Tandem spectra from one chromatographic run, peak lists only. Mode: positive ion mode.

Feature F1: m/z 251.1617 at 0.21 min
72.0828:29%
84.0833:10%
126.0935:7%
154.0882:19%
156.1004:12%
198.1128:54%
215.1449:8%
216.0906:6%
216.1238:100%
218.1295:6%
234.1002:5%
234.1300:6%

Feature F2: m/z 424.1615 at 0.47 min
95.0500:7%
162.0564:14%
164.0712:13%
174.0775:14%
177.0761:6%
178.0843:8%
199.0735:11%
200.0761:5%
208.9973:4%
215.0716:8%
217.0829:9%
227.0701:31%
228.0699:7%
243.0898:9%
244.0947:8%
246.0944:5%
256.0963:7%
306.0973:29%
308.1125:7%
324.1078:6%
360.1475:5%
388.1386:24%
389.1416:5%
390.1341:10%
406.1526:100%
407.1571:21%
408.1503:14%
424.1604:24%

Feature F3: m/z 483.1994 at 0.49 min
160.0746:17%
162.0541:8%
226.0853:15%
229.0937:6%
274.1041:9%
292.1130:14%
301.1204:9%
303.1317:7%
319.1274:8%
321.1437:32%
391.1509:23%
465.1856:25%
466.1852:8%
481.1833:54%
483.1981:100%

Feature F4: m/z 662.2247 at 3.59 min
130.0517:6%
133.0635:10%
142.0508:4%
161.0599:100%
162.0642:8%
192.0648:4%
193.0861:82%
194.0909:7%
208.0582:15%
226.0722:7%
238.0702:19%
256.0824:15%
257.0823:4%
274.0913:13%
289.0501:6%
291.0680:6%
386.1006:25%
416.0955:4%
434.1247:17%
452.1385:12%
453.1283:4%
470.1423:5%
578.1777:7%
622.0316:13%

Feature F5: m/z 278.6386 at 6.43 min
86.0980:23%
97.9665:8%
104.1076:20%
110.9750:9%
112.9898:14%
118.9178:9%
124.9994:83%
130.9979:18%
136.9325:24%
139.0324:10%
149.0128:10%
154.9412:15%
165.0077:9%
166.0639:18%
172.9525:15%
180.9588:22%
181.0244:22%
184.0731:100%
185.0759:8%
186.0779:7%
190.9649:13%
198.9656:24%
214.9412:10%
216.9784:28%
217.9816:7%
240.0979:26%
245.1060:10%
256.0025:9%

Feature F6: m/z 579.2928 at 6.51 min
81.0714:7%
95.0872:14%
98.9849:19%
104.1083:41%
109.1007:11%
121.0975:5%
123.1186:7%
133.1006:9%
147.1154:7%
155.0097:100%
184.0737:63%
185.0793:6%
245.2251:21%
263.2352:42%
264.2412:8%
316.9975:15%
317.0629:9%
335.0080:6%
337.2186:10%
337.2741:83%
338.2808:17%
339.2838:7%
471.1723:6%
473.1989:47%
474.2023:15%
491.2089:6%
518.3283:31%
519.3311:13%

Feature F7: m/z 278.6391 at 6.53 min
86.0980:10%
91.0527:5%
104.1086:43%
105.1108:7%
112.9921:19%
118.9208:5%
125.0008:23%
131.0023:31%
136.9294:18%
139.0329:15%
148.0372:7%
149.0109:24%
151.0150:6%
154.9415:26%
162.9468:13%
166.0620:6%
167.0191:8%
172.9514:18%
180.9585:19%
184.0734:100%
185.0747:6%
190.9625:14%
198.9688:24%
210.9646:6%
216.9782:41%
228.9787:16%
240.0957:7%
244.0210:6%

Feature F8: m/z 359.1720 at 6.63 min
81.0744:7%
97.0293:10%
98.9769:14%
109.1005:7%
119.0164:8%
131.0015:26%
137.1357:7%
147.0323:20%
149.0125:44%
153.0122:6%
156.0359:100%
158.9977:18%
167.0237:24%
170.9984:7%
177.0076:22%
189.0058:13%
191.0235:17%
203.0237:10%
219.0185:11%
228.0582:22%
233.0343:8%
237.0336:7%
237.0578:9%
278.1462:23%
293.0538:17%
311.0645:25%
337.2033:28%
359.1691:17%

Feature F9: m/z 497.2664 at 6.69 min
95.0849:6%
104.1076:7%
109.1026:3%
120.9665:34%
135.1189:3%
137.1330:4%
145.9993:3%
161.1366:3%
164.0087:31%
184.0732:38%
185.0777:4%
195.0052:6%
210.9677:4%
215.9968:3%
246.9922:5%
263.2337:6%
308.9465:3%
337.2068:9%
337.2731:100%
338.2785:19%
355.2112:4%
359.2590:8%
455.1884:11%
457.2341:38%
458.2356:8%
473.1988:83%
474.1997:19%
494.3179:4%

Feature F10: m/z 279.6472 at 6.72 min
86.0967:13%
98.9860:10%
104.1060:15%
112.9917:10%
118.9210:6%
125.0005:62%
131.0016:6%
136.9309:16%
139.0322:7%
146.9969:7%
149.0130:6%
154.9422:10%
162.9462:9%
165.0069:4%
166.0632:6%
172.9532:11%
180.9586:16%
181.0273:11%
184.0732:100%
185.0760:5%
190.9631:12%
198.9659:17%
199.9742:5%
216.9779:21%
217.9846:6%
228.9772:5%
239.0969:4%
240.0993:28%

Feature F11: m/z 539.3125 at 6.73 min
86.0976:10%
95.0849:4%
104.1074:12%
109.1020:4%
121.1017:2%
123.1169:3%
146.9819:100%
147.1165:3%
164.9923:6%
181.0260:3%
184.0723:7%
212.0518:4%
240.0999:15%
263.2377:3%
322.9625:2%
337.2072:6%
337.2738:92%
338.2772:16%
359.2557:7%
364.0239:3%
371.1829:5%
371.6800:3%
473.1988:8%
483.2486:75%
484.2510:11%
499.2096:2%
502.2632:2%
539.3151:12%

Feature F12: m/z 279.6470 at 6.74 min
86.0976:26%
98.9863:10%
104.1083:14%
110.9776:5%
112.9909:13%
118.9216:6%
124.9994:63%
131.0015:7%
136.9288:12%
139.0311:7%
146.9962:8%
148.0365:6%
149.0101:8%
154.9413:16%
162.9472:5%
166.0630:6%
172.9503:12%
180.9577:18%
181.0261:14%
184.0730:100%
190.9630:17%
198.9677:18%
199.9765:5%
216.9782:22%
217.9890:8%
228.9736:6%
240.0999:25%
257.1033:5%

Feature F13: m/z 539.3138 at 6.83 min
86.0975:4%
104.1075:40%
105.1104:2%
146.9817:18%
184.0737:5%
212.0516:2%
216.9795:1%
240.1000:3%
280.1489:1%
337.2045:5%
337.2744:14%
338.2768:3%
359.2533:1%
371.1796:2%
439.2222:2%
443.1877:1%
473.1968:8%
474.2022:2%
483.2485:100%
484.2521:18%
485.2531:1%
499.2149:1%
502.2617:2%
502.3283:10%
503.3350:2%
509.7766:5%
510.2781:3%
539.3137:7%

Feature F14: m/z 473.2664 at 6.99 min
120.9668:7%
136.9313:6%
154.9413:7%
172.9512:5%
176.9952:3%
190.9640:7%
192.9569:5%
195.0032:14%
210.9663:5%
228.9776:12%
246.9878:4%
270.9299:6%
290.9340:3%
308.9447:25%
313.2746:60%
314.2756:7%
326.9578:8%
353.2654:7%
364.9759:12%
382.9821:5%
415.2221:16%
431.1857:4%
433.2328:100%
434.2341:14%
449.1998:39%
450.1995:8%
467.2083:27%
468.2121:5%

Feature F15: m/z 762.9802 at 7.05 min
86.0973:7%
104.1074:83%
105.1120:9%
146.9796:2%
184.0735:100%
185.0776:7%
240.1045:2%
313.2740:7%
359.1848:3%
449.2012:2%
459.2480:34%
460.2522:8%
478.2705:3%
478.3330:17%
479.3395:5%
485.7767:10%
486.2796:5%
486.7787:2%
496.3397:17%
497.3443:4%
515.3130:47%
515.8134:26%
516.3165:8%
518.3231:33%
519.3219:9%
534.2855:2%
760.5869:11%
762.9785:26%

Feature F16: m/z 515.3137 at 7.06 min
86.0980:5%
104.0838:1%
104.1077:43%
105.1112:2%
125.0011:1%
146.9821:23%
180.9594:1%
181.0289:1%
184.0734:10%
216.9798:2%
228.9809:1%
240.0976:1%
313.2737:26%
314.2769:4%
334.9607:1%
415.2214:2%
437.1973:1%
449.1937:2%
459.2485:100%
460.2507:15%
467.2020:1%
478.2535:1%
478.3279:8%
479.2697:1%
479.3290:3%
485.7754:3%
486.2837:1%
515.3123:4%

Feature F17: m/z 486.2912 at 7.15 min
85.1010:2%
95.0866:2%
98.9851:5%
109.1020:1%
123.1167:1%
155.0110:11%
173.0213:5%
239.2363:3%
247.0578:2%
257.2462:1%
313.2738:100%
314.2776:19%
315.2798:3%

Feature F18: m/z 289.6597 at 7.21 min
86.0986:19%
104.1068:47%
112.9904:17%
125.0005:34%
131.0012:14%
139.0307:9%
149.0129:21%
167.0434:8%
172.9540:11%
180.9593:11%
181.0279:12%
184.0747:100%
188.9232:16%
196.9300:28%
198.9690:16%
210.9666:13%
214.9413:38%
216.9803:31%
228.9772:17%
232.9493:10%
237.9932:22%
240.0122:9%
240.0998:12%
252.9561:9%
254.0085:10%
256.0018:79%
270.9679:10%
274.0155:15%

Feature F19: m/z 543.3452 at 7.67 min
86.0974:3%
104.1075:42%
105.1094:2%
125.0011:1%
136.0795:1%
146.9809:16%
184.0726:6%
216.9771:2%
240.1004:2%
313.2723:6%
334.9561:1%
341.3056:21%
342.3079:4%
343.6577:1%
373.1981:3%
443.2553:2%
477.2248:2%
487.2799:100%
488.2829:16%
489.2864:2%
506.2910:2%
506.3630:11%
507.3652:5%
513.8093:5%
514.3074:3%
524.3750:1%
541.3358:6%
543.3481:10%

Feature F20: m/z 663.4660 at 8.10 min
184.0734:9%
335.1913:2%
336.1930:2%
353.1971:2%
355.1864:2%
355.2222:4%
622.0193:1%
663.4664:100%

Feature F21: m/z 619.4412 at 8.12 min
248.9700:1%
274.9317:1%
289.9443:3%
290.9293:1%
292.9166:2%
331.9541:5%
333.9497:1%
351.9617:4%
353.9571:2%
391.9774:2%
393.9682:10%
394.9713:1%
395.9639:2%
411.9847:2%
413.9760:6%
415.9758:8%
455.9914:10%
457.9816:3%
475.9948:13%
476.9866:2%
477.9890:19%
478.9907:2%
539.8461:1%
540.0052:56%
541.0090:5%
558.0178:17%
559.0253:2%
619.4401:100%

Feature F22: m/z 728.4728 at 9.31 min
122.0592:6%
134.0603:6%
140.0696:9%
152.0702:16%
170.0811:5%
184.0737:16%
188.0927:31%
189.0932:4%
206.0995:9%
220.0343:8%
276.0634:3%
294.0750:9%
337.2739:9%
353.2673:5%
425.3997:100%
426.4016:28%
427.4098:7%
589.5580:10%
626.4160:15%
627.4212:6%
644.4307:58%
645.4355:23%
646.4431:4%
656.4276:4%
674.4424:8%
692.4496:13%
693.4568:6%
728.4719:4%

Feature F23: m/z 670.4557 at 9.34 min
667.4030:15%
670.4565:100%

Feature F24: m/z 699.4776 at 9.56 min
184.0742:16%
699.4794:100%

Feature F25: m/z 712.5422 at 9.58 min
122.0971:2%
131.0842:2%
133.1004:3%
231.2119:8%
232.2160:2%
243.2107:5%
248.2374:12%
254.2467:2%
260.2372:100%
261.2411:21%
262.2493:4%
272.2599:5%
278.2488:15%
279.2498:4%
280.2628:3%
502.4629:8%
503.4680:2%
514.4641:13%
515.4664:7%
516.4799:5%
517.4806:2%
532.4727:26%
533.4774:10%
569.4545:2%
573.4872:4%
575.5057:2%
694.5250:6%
695.5297:4%

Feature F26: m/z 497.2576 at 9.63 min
91.0397:6%
170.9939:5%
174.9888:6%
184.0744:13%
189.0044:7%
203.0224:5%
205.0135:4%
225.0392:5%
279.0985:4%
332.1591:6%
335.1523:4%
494.5668:100%
494.7826:4%
495.5677:35%

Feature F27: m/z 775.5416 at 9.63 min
109.1014:1%
125.0005:2%
135.1162:1%
149.1315:1%
184.0736:100%
185.0766:5%
259.2086:1%
261.2196:4%
335.2591:16%
336.2621:4%
337.2680:2%
405.2643:1%
596.4771:1%
613.4827:2%
614.4827:1%
756.5558:14%
757.5549:5%
758.5644:2%

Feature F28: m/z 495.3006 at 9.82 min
184.0734:3%
270.3158:1%
363.1919:1%
492.4375:1%
495.3015:100%

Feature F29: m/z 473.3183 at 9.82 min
249.0671:23%
250.0676:2%
305.1293:48%
306.1321:16%
361.1942:100%
362.1966:29%
363.2015:3%
417.2523:18%
418.2581:3%

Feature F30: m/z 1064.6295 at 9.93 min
152.0718:4%
220.0375:13%
250.0491:4%
263.2357:3%
268.0580:1%
286.0690:2%
304.0756:1%
350.1449:4%
430.1152:1%
448.1210:4%
466.1357:6%
599.3960:2%
599.5043:100%
600.5078:43%
601.5087:9%
818.5348:17%
819.5366:9%
820.5443:2%
848.5468:4%
849.5669:1%
866.5560:3%
867.5562:2%
902.5749:2%
1028.6187:3%
1029.6133:2%
1046.6189:3%
1047.6213:2%
1064.6313:7%

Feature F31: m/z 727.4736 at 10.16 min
135.1193:2%
184.0742:27%
185.0754:2%
217.1958:2%
235.2049:3%
239.2387:2%
309.2414:31%
310.2458:5%
313.2735:34%
314.2788:9%
337.2780:2%
417.2586:2%
547.4694:12%
548.4839:5%
589.5480:2%
704.4706:6%
704.9682:2%
705.4714:3%
705.9644:2%
725.5098:2%
727.4700:100%

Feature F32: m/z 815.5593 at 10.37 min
86.1016:1%
124.9936:1%
146.9763:1%
184.0733:100%
185.0779:6%
186.0767:2%
186.1215:2%
233.1744:2%
447.2933:1%
505.3231:1%
505.3448:2%
563.3760:2%
573.4844:2%
599.5031:3%
600.5070:2%
621.4316:1%
649.5031:1%
652.5898:1%
673.6093:4%
674.6158:2%
679.4587:1%
737.5175:1%
812.6035:2%
813.5150:5%
813.6196:3%
813.6833:3%
815.5602:100%

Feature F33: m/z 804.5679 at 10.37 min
115.0773:7%
117.0914:18%
146.9822:17%
157.1207:8%
175.1353:11%
184.0736:100%
186.1236:11%
313.2030:7%
389.2511:26%
447.2939:16%
448.3080:7%
505.3336:23%
506.3327:7%
561.3593:7%
563.3713:18%
599.5150:14%
600.5070:33%
601.5097:11%
603.5388:7%
621.4213:12%
625.5186:12%
626.5194:7%
679.4598:11%
680.4572:8%
749.5104:9%
795.5486:8%
801.4921:7%
802.5929:11%

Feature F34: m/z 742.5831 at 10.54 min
184.0727:35%
250.2566:8%
262.2531:100%
263.2577:19%
265.2503:6%
280.2624:11%
300.2919:5%
306.2794:16%
307.2879:5%
308.2820:6%
309.2453:5%
337.2709:7%
532.5040:9%
544.5004:26%
545.5137:10%
546.5231:11%
547.4734:6%
562.5201:26%
563.5182:11%
597.4852:6%
598.4894:26%
599.5018:17%
600.5138:5%
603.5419:9%
605.5517:77%
606.5547:17%
724.5779:12%
725.5772:5%

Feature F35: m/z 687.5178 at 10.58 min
109.1025:1%
123.1138:3%
211.2049:2%
254.2496:1%
263.2396:2%
285.2436:1%
306.2741:1%
337.2759:3%
351.2507:13%
352.2574:3%
407.2753:5%
547.4730:42%
548.4782:13%
549.4773:2%
655.4886:2%
684.4589:2%
685.4362:3%
685.5122:2%
687.5182:100%

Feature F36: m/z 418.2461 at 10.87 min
95.0866:1%
107.0508:1%
122.0713:3%
123.0796:4%
124.0830:1%
135.0788:1%
138.0681:1%
150.0675:22%
151.0751:100%
152.0809:16%
153.0806:1%
163.0719:1%
164.0869:3%
165.0910:1%
173.0964:1%
177.0922:3%
178.0964:2%
191.1061:21%
192.1090:2%
205.1223:2%
206.1324:1%
416.3655:31%

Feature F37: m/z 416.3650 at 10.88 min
107.0513:2%
122.0714:2%
123.0799:3%
124.0805:1%
135.0808:2%
137.0603:1%
150.0674:20%
151.0755:100%
152.0803:18%
153.0793:1%
163.0743:2%
164.0825:3%
165.0896:2%
177.0909:6%
191.1066:18%
192.1077:3%
205.1202:2%
416.3639:22%

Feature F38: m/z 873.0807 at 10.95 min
87.0439:1%
188.0927:1%
200.1207:1%
220.0381:2%
229.1447:1%
258.1620:2%
341.1956:2%
417.2447:2%
475.2899:3%
476.2898:1%
533.3293:2%
575.5035:17%
576.5168:2%
591.3720:3%
592.3871:1%
649.4070:3%
707.4510:1%
708.4720:1%
765.4923:1%
823.5415:2%
824.5515:1%
842.5548:1%
849.5684:2%
850.0737:2%
870.0872:1%
870.6051:2%
871.1036:1%
873.0770:100%

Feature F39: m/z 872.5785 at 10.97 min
87.0433:1%
188.0906:1%
200.1208:2%
229.1420:1%
337.2750:1%
417.2482:2%
418.2450:1%
475.2835:3%
533.3299:2%
573.4899:2%
575.5066:13%
591.3699:3%
601.5207:2%
649.4048:3%
707.4510:3%
765.5044:2%
766.5125:1%
823.5414:4%
850.0751:3%
870.6069:2%
872.5757:100%

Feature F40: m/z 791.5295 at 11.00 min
184.0736:100%
185.0739:7%
186.0788:6%
337.2741:11%
339.2839:10%
511.2853:12%
535.2823:10%
599.5188:7%
601.5204:12%
615.4931:5%
788.6143:11%
789.4719:6%
789.5592:8%
791.5269:86%

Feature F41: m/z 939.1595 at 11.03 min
239.2349:2%
283.2636:19%
284.2681:5%
311.2957:8%
312.2993:2%
313.2791:1%
339.2952:2%
577.5279:2%
685.3758:2%
936.6181:1%
936.6938:1%
939.1633:100%

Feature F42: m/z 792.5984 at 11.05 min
184.0734:4%
262.2541:3%
790.5467:1%
792.5974:100%

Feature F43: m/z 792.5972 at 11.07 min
184.0734:6%
262.2520:1%
792.5978:100%

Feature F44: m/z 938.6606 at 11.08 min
239.2364:3%
283.2619:19%
284.2611:4%
311.2935:5%
936.1758:2%
936.6758:2%
938.6589:100%

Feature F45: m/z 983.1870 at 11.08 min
283.2628:20%
284.2676:5%
311.2966:14%
901.5972:5%
902.1057:6%
902.6182:4%
980.7385:2%
983.1866:100%

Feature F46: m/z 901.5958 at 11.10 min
87.0462:1%
99.0795:1%
145.0824:1%
157.1188:1%
290.0425:1%
305.9807:4%
319.2159:1%
326.0642:3%
417.2430:2%
475.2882:2%
533.3297:2%
575.5052:1%
591.3670:4%
601.5239:6%
602.5253:4%
649.4138:2%
650.4158:2%
695.4570:1%
765.5009:2%
766.5081:1%
823.5444:1%
824.5414:2%
878.6018:1%
879.1037:1%
899.1214:2%
899.6017:3%
899.7618:1%
901.5970:100%

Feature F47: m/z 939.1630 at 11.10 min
283.2659:12%
284.2695:2%
311.2952:8%
312.2921:3%
939.1617:100%

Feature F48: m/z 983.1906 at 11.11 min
283.2644:19%
284.2675:5%
311.2982:13%
312.2986:3%
901.5915:6%
902.0968:7%
902.6052:3%
939.1811:3%
980.6862:3%
981.2166:3%
983.1873:100%

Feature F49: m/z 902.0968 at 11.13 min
87.0450:2%
157.1206:1%
290.0399:1%
305.9798:1%
306.9806:1%
311.2964:1%
326.0613:4%
359.2094:1%
399.2249:1%
417.2389:2%
475.2865:3%
533.3315:3%
575.5115:1%
591.3794:3%
601.5176:8%
602.5271:2%
649.4149:4%
650.4161:2%
707.4536:2%
765.5063:1%
823.5192:2%
824.5438:1%
879.0891:1%
881.5934:1%
899.1065:2%
899.6280:2%
900.5624:1%
902.1000:100%

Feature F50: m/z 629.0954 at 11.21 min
115.9666:2%
186.1308:2%
375.2515:3%
505.3467:3%
530.3735:2%
586.4507:2%
621.4131:2%
629.0938:100%

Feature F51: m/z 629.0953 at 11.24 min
400.2713:2%
438.2867:2%
447.2972:2%
474.3129:8%
530.3747:7%
586.4430:4%
621.4172:2%
629.0950:100%

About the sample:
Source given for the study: food metagenome
Instrument: maXis
Run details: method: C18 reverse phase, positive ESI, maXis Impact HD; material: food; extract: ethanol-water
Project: GFOP - Food - Plate1-26;28
Keywords: Food, Global FoodOmics, GFOP, Beverage
